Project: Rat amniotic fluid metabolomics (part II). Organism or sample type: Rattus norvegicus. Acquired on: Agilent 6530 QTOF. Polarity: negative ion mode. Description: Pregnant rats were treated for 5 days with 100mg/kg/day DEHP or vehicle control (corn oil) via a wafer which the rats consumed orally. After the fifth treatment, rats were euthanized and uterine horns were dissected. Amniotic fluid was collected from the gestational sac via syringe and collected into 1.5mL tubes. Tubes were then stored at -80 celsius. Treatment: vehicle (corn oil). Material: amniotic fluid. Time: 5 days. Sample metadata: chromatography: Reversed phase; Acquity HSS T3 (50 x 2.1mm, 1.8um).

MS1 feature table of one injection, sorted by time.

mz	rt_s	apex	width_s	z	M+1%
339.017	51	4.3e3	4	-	-
454.938	51	1.7e3	4	-	-
547.998	51	1.7e3	4	-	-
456.960	51	1.3e3	3	-	-
307.943	51	1.3e3	6	-	-
540.071	51	1.2e3	4	-	-
69.035	51	1.2e3	4	-	-
253.986	51	1.1e3	4	-	-
572.183	51	9.1e2	5	-	-
245.951	51	3.9e3	5	-	-
389.051	51	3.5e3	5	-	-
349.124	51	3.0e3	4	-	-
305.941	51	2.9e3	6	-	-
301.913	51	2.1e3	5	-	-
323.025	51	1.9e3	3	-	-
482.114	51	1.4e3	4	-	-
132.868	51	1.2e3	8	-	-
443.103	51	1.1e3	6	-	-
368.118	51	1.1e3	4	-	-
405.018	51	9.7e2	5	-	-
331.093	52	2.4e3	6	-	-
303.912	52	1.7e3	4	-	-
447.009	52	1.3e3	7	-	-
361.869	52	1.0e3	8	-	-
190.019	52	4.5e3	5	-	-
68.996	52	2.9e3	6	-	-
204.015	52	1.7e3	7	-	-
277.071	52	1.6e3	7	-	-
88.040	52	1.2e3	5	-	-
213.002	52	9.0e2	6	-	-
229.048	53	3.1e3	4	-	-
199.031	53	2.6e3	4	-	-
204.948	53	2.2e3	7	-	-
165.038	53	2.1e3	5	-	-
152.883	53	1.2e3	6	-	-
184.068	53	1.0e3	4	-	-
197.025	53	1.0e3	8	-	-
333.984	53	9.2e2	4	-	-
381.027	53	9.1e2	4	-	-
101.025	53	4.0e3	6	-	-
